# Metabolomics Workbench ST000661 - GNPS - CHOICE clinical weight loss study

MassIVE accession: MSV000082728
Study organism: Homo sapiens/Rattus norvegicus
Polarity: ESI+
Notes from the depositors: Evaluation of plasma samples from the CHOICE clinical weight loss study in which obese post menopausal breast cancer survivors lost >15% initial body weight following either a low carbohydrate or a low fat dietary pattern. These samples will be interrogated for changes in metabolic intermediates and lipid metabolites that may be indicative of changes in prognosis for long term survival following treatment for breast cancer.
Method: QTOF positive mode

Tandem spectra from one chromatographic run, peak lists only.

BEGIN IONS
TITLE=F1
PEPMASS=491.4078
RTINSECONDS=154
121.102 50
192.099 63
239.157 23
275.199 100
END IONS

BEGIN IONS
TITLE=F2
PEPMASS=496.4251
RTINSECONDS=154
104.109 15
125.000 8
184.072 100
283.182 7
285.280 12
443.378 15
452.382 6
478.330 40
479.402 31
496.423 52
END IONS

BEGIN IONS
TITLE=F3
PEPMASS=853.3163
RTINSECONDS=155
217.018 38
659.284 64
853.316 100
END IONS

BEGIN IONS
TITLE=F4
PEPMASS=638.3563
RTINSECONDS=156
337.024 9
338.028 5
393.087 8
394.090 7
470.121 5
525.179 11
526.184 32
581.243 20
582.247 100
END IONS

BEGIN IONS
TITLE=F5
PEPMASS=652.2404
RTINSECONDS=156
337.023 31
338.028 21
393.085 33
394.092 29
470.118 13
470.145 6
525.180 22
526.183 70
581.242 34
582.246 100
END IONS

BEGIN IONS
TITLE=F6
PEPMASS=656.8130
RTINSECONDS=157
525.194 6
526.188 5
527.190 7
581.244 27
582.246 5
583.247 30
637.307 81
639.310 100
654.339 12
656.810 17
END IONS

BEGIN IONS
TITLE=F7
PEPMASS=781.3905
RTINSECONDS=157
587.047 8
659.286 20
660.284 58
662.263 8
708.299 26
721.298 16
740.249 15
740.266 10
764.367 100
781.402 37
END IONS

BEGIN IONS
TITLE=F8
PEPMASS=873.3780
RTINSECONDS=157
195.036 15
237.081 100
659.278 13
660.304 4
873.382 33
END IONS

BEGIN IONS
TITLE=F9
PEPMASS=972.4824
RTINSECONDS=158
581.242 12
637.306 100
654.332 28
972.481 25
END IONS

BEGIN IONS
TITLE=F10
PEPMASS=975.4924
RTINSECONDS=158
581.245 14
637.307 100
638.307 41
654.329 17
655.340 10
659.287 73
660.293 32
END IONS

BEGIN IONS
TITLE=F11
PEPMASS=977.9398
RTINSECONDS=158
659.288 94
659.789 11
660.291 46
660.327 4
977.936 100
END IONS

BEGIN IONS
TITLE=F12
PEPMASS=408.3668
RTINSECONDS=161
89.062 7
133.087 7
195.035 7
195.125 22
214.159 9
251.051 5
309.203 4
348.229 16
391.344 100
408.369 24
END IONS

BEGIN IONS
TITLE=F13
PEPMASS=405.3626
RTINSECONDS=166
116.967 18
149.026 15
195.038 100
211.156 19
307.270 13
319.287 26
323.227 22
341.232 10
371.052 11
387.335 18
END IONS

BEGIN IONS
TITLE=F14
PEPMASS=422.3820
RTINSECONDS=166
85.103 5
89.061 15
133.087 8
151.098 20
195.041 6
319.285 100
405.355 34
422.385 27
END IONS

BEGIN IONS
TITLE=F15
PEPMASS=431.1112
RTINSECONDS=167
116.971 10
134.975 4
195.037 61
237.082 100
431.107 11
END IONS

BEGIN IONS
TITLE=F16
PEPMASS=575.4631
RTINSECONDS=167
305.237 3
377.092 5
389.345 10
403.355 5
413.337 4
433.145 6
449.374 4
539.453 7
557.454 40
575.469 100
END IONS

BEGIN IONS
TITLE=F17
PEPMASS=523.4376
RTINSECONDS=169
239.002 10
265.215 14
307.265 30
469.391 28
470.391 14
487.406 28
487.422 57
505.422 93
505.449 47
523.432 100
END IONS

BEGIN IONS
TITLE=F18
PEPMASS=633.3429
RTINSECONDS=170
59.063 15
59.072 4
195.025 10
299.134 16
337.212 13
355.228 9
429.161 10
570.204 23
633.338 100
END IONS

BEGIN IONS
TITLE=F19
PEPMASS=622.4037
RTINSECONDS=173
86.098 4
86.110 2
184.073 29
428.379 3
447.225 1
622.403 100
END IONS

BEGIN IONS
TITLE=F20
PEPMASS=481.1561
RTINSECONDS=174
83.050 8
117.036 9
181.007 6
211.021 58
215.080 13
229.027 75
274.998 21
481.154 100
END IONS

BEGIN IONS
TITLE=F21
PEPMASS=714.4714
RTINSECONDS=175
184.073 27
339.257 4
714.465 100
END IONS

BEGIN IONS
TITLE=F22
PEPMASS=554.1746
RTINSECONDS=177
207.033 12
223.062 36
266.998 25
281.051 29
297.082 9
355.069 82
371.101 100
519.140 6
537.152 11
554.176 19
END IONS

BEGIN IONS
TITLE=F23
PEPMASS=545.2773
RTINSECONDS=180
165.033 4
183.047 5
229.005 33
379.107 5
435.169 100
545.281 31
END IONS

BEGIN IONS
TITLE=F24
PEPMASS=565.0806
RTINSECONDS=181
116.968 4
195.035 24
310.999 9
329.008 16
371.054 100
565.085 10
END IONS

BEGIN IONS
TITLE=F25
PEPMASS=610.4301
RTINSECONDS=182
151.075 33
416.206 6
416.238 3
417.372 69
417.400 3
441.369 5
482.375 7
557.368 3
557.385 5
610.425 100
END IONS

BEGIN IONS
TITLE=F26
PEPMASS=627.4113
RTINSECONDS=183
219.173 74
610.391 6
627.409 100
END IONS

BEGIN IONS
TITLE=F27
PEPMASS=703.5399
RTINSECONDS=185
124.999 2
184.074 38
195.034 3
483.263 3
509.304 19
509.423 7
668.553 3
673.420 5
685.506 5
703.541 100
END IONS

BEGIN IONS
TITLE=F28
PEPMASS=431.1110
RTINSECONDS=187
116.968 20
195.036 66
237.082 100
431.109 7
END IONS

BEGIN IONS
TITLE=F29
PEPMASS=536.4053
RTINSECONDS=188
85.103 9
104.110 23
223.043 8
238.151 12
309.202 24
327.241 10
364.274 100
401.274 16
441.984 9
519.415 25
END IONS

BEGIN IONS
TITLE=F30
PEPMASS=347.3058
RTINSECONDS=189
57.084 5
69.071 6
95.083 7
253.254 11
254.261 10
255.259 12
272.269 5
327.300 12
329.297 100
347.306 56
END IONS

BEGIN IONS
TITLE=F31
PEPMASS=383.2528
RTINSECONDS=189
309.213 11
323.224 100
324.227 6
341.236 14
383.254 31
END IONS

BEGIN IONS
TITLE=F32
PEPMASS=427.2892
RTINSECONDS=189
175.044 52
185.118 8
217.017 27
217.032 10
232.989 100
307.248 35
324.905 14
409.291 52
409.324 8
427.288 72
END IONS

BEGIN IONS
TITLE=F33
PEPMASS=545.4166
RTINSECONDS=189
140.984 4
201.044 84
321.240 5
351.309 20
545.418 100
END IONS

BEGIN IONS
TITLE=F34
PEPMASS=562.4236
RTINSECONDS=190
104.111 5
217.018 100
218.020 36
368.281 5
501.288 4
502.275 5
521.242 5
521.267 4
562.424 83
END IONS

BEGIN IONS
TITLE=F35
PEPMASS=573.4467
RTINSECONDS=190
116.964 3
195.035 10
279.942 1
491.194 3
532.224 18
555.454 12
573.449 100
END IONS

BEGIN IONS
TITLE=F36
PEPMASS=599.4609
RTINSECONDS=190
219.174 96
220.178 100
221.180 40
539.233 6
582.378 12
599.465 94
END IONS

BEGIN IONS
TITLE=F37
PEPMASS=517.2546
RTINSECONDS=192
146.871 5
148.895 2
232.979 30
250.992 3
323.228 1
323.248 4
517.253 100
END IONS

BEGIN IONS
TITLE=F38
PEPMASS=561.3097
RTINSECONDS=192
217.017 100
367.288 5
487.269 4
519.282 5
561.313 30
END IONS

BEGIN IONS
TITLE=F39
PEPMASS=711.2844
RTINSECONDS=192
146.876 4
232.992 4
324.906 12
427.010 93
445.019 7
445.039 4
711.278 100
END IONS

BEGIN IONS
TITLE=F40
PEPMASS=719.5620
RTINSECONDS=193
184.073 10
217.020 6
323.248 8
427.013 12
525.391 13
659.248 14
719.570 100
END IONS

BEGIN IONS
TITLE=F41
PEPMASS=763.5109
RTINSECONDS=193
184.071 2
309.234 7
705.439 3
722.440 17
727.558 5
763.513 100
END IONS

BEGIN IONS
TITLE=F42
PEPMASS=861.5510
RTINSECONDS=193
232.981 5
503.240 31
517.259 8
517.358 8
577.272 49
801.448 3
801.494 13
861.547 100
END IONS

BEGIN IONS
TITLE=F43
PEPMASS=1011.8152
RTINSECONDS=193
309.207 14
667.515 100
705.459 11
1011.826 93
END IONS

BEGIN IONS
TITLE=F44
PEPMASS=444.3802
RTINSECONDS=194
59.063 70
59.077 15
159.042 6
309.207 8
310.212 20
323.229 19
324.228 58
381.387 15
384.254 20
444.377 100
END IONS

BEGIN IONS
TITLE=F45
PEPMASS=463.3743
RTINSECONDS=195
116.966 7
137.067 9
177.090 7
195.037 20
315.021 9
403.357 10
427.378 13
445.356 24
445.377 30
463.375 100
END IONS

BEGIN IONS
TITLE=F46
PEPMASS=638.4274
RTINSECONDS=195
59.064 28
165.032 22
354.191 5
526.176 6
578.288 6
581.245 30
581.301 6
582.244 46
582.285 43
638.418 100
END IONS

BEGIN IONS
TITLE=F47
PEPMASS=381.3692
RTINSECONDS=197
123.114 21
260.957 60
321.223 100
381.374 64
END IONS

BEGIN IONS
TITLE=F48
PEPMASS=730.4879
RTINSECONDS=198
184.072 5
323.148 14
379.211 18
471.202 6
489.244 5
527.282 10
545.275 16
583.313 9
601.338 5
730.490 100
END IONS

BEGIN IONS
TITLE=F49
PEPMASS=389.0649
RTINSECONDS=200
116.969 32
134.979 5
195.036 100
371.055 29
389.065 10
END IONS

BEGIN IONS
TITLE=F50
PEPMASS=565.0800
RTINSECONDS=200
195.036 21
310.998 6
329.007 12
371.053 100
565.084 11
END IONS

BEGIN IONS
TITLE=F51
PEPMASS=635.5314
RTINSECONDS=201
59.074 12
195.032 8
355.194 10
355.215 92
383.305 21
635.530 100
END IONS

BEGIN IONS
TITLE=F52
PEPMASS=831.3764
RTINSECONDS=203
116.968 2
195.036 24
441.985 2
581.279 2
618.002 5
619.010 6
637.336 19
813.046 7
828.713 1
831.370 100
END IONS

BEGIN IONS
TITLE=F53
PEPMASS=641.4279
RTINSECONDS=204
203.142 14
219.174 100
253.095 6
361.253 7
END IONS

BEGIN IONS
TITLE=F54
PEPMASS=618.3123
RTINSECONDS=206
248.110 7
276.094 12
400.149 11
438.203 13
441.979 12
506.180 18
506.197 100
562.258 43
600.296 6
600.321 11
END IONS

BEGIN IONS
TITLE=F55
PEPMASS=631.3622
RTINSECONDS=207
195.035 16
219.175 91
631.368 100
END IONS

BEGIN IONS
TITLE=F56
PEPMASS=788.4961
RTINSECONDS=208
59.065 7
184.075 17
788.493 100
END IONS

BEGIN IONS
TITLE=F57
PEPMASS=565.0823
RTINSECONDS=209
195.035 26
310.996 6
329.007 15
371.053 100
565.084 10
END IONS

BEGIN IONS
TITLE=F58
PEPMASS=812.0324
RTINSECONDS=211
441.988 11
575.963 5
618.003 100
812.035 35
END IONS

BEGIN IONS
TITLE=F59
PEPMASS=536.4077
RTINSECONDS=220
478.176 8
478.192 22
536.401 100
END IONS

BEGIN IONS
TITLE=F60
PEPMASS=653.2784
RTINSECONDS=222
195.035 2
352.995 4
409.062 3
485.097 3
541.154 23
541.189 4
597.218 27
653.283 100
END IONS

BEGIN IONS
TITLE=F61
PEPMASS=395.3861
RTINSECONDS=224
71.088 11
116.969 13
140.989 7
148.890 12
151.151 4
195.035 36
201.048 99
395.389 100
END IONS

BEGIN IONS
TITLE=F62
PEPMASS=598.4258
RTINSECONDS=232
405.368 100
405.407 8
527.481 9
563.490 6
598.418 21
END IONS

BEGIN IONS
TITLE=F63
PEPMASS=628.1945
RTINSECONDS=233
207.032 9
223.063 21
267.000 14
281.050 14
341.018 15
355.070 78
371.102 100
429.089 13
445.120 29
628.192 84
END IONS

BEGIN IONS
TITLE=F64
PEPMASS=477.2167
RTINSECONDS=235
183.042 12
229.002 32
435.166 100
477.219 51
END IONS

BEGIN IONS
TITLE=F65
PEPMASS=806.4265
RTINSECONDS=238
59.062 2
59.067 3
184.070 4
746.447 3
748.361 2
748.390 12
806.426 100
END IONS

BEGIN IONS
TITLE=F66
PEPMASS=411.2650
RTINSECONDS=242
175.015 26
217.018 100
231.077 20
355.206 29
411.264 62
END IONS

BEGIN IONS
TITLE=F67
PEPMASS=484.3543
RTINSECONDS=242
175.013 36
231.073 4
231.081 27
355.199 68
409.988 11
411.266 100
END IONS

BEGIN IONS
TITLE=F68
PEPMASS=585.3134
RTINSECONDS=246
116.970 11
195.037 100
585.312 22
END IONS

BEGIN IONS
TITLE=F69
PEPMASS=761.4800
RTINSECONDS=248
179.106 4
184.072 9
219.175 81
520.187 4
688.405 11
744.453 11
761.486 100
END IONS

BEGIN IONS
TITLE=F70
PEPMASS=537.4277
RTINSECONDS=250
59.062 31
165.124 16
195.035 100
END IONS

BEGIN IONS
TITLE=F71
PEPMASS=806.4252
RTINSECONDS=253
59.062 5
59.074 1
184.077 5
623.505 5
748.367 7
806.426 100
END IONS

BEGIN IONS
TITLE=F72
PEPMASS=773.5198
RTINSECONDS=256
184.073 12
195.035 10
579.455 100
713.401 8
721.444 4
END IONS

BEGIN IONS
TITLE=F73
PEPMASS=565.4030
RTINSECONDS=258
116.968 4
195.036 25
310.997 6
329.007 16
371.054 100
565.400 13
END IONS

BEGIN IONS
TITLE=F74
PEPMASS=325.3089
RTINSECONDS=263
116.972 18
223.978 6
283.175 28
325.311 100
END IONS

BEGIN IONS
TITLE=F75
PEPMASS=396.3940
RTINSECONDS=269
59.067 96
71.088 10
101.058 9
113.133 10
149.023 100
295.194 11
379.208 27
379.226 18
END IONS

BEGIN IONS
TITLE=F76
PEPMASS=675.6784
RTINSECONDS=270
125.005 10
184.073 100
185.076 45
186.076 20
321.314 13
338.342 95
675.677 73
END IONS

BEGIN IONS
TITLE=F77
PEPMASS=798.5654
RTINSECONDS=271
184.073 17
738.404 2
780.552 30
798.559 100
END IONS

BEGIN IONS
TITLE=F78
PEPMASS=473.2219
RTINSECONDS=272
147.021 13
147.117 5
165.031 6
229.002 5
305.035 5
361.097 12
417.159 100
473.222 40
END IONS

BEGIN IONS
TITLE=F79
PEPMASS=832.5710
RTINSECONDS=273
184.074 49
195.034 14
262.254 23
262.270 13
472.457 32
490.458 98
508.483 7
774.526 9
814.567 100
814.594 8
END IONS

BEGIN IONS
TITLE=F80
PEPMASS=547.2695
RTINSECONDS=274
59.064 23
59.075 7
324.902 15
427.007 44
487.057 21
487.070 3
547.268 100
END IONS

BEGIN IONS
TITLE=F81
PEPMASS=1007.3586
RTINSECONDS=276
479.079 3
895.227 41
951.293 22
1007.356 100
END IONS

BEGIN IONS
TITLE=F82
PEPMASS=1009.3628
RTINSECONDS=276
481.077 3
895.233 2
896.231 2
897.233 33
953.290 23
1009.356 100
END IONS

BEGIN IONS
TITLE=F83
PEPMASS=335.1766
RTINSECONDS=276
149.025 12
232.980 15
233.986 26
243.172 5
256.964 48
294.013 11
335.180 100
END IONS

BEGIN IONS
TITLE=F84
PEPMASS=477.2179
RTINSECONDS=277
215.144 10
215.151 5
223.052 17
271.208 18
279.112 31
305.033 16
335.175 57
361.095 46
417.157 100
477.222 6
END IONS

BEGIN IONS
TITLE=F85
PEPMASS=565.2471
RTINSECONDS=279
215.143 4
223.052 20
271.206 6
279.115 13
335.178 9
371.054 11
397.061 5
453.123 20
509.186 63
565.248 100
END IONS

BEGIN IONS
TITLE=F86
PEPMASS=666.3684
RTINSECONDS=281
509.186 14
565.249 9
621.311 100
666.369 92
END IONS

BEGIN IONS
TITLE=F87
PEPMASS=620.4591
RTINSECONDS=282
223.052 16
271.206 15
279.117 16
335.180 21
397.070 9
415.145 52
453.120 20
509.185 100
565.247 79
605.282 33
END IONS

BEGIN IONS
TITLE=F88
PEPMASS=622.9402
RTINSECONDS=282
223.052 27
224.056 15
279.116 16
280.119 14
336.181 15
453.124 21
454.125 28
509.185 34
510.188 100
566.250 73
END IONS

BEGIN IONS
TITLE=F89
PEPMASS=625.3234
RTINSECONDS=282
223.051 10
279.119 6
453.122 7
509.187 34
512.194 15
513.197 17
565.249 87
568.254 7
569.260 14
625.323 100
END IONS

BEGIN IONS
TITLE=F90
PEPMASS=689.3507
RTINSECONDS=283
69.047 21
184.077 2
621.305 8
629.336 11
689.350 100
END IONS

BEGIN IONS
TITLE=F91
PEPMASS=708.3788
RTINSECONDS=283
88.077 8
88.093 1
335.186 2
375.121 1
449.130 2
509.183 2
565.252 3
621.309 10
621.348 4
708.378 100
END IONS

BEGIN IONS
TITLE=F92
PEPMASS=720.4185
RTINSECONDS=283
100.113 9
184.072 14
367.099 2
621.310 11
621.351 2
660.269 5
702.548 2
717.973 2
718.018 3
720.414 100
END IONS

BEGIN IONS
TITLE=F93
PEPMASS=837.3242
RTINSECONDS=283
217.018 28
643.291 100
837.319 94
END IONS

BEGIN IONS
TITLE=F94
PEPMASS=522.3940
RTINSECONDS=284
184.072 1
341.003 5
350.379 28
350.404 6
368.392 15
504.353 7
504.387 15
522.392 100
END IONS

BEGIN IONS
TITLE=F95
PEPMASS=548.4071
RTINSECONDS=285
155.010 1
376.392 22
394.411 9
474.382 3
488.259 1
513.429 2
530.395 12
546.663 6
548.411 100
END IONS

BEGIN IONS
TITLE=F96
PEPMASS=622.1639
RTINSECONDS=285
223.052 25
279.115 21
335.178 21
336.179 18
453.125 26
454.126 25
509.188 82
510.190 98
565.248 49
566.254 100
END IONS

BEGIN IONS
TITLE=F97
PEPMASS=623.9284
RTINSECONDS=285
224.053 13
271.213 15
279.129 7
280.126 17
336.183 13
398.059 9
455.129 14
510.186 26
511.193 100
567.258 90
END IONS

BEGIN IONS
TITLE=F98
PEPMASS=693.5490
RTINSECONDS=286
73.084 1
184.073 26
185.077 8
186.078 3
509.191 2
582.223 1
621.319 7
675.537 1
693.548 100
END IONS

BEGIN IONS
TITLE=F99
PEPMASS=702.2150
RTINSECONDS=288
266.998 13
281.051 13
297.082 10
341.017 19
355.070 54
371.103 53
429.091 46
445.119 40
667.178 14
702.211 100
END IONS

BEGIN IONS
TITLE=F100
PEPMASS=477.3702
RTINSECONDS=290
59.063 82
195.032 8
405.220 12
417.064 12
417.159 19
445.358 16
477.365 100
END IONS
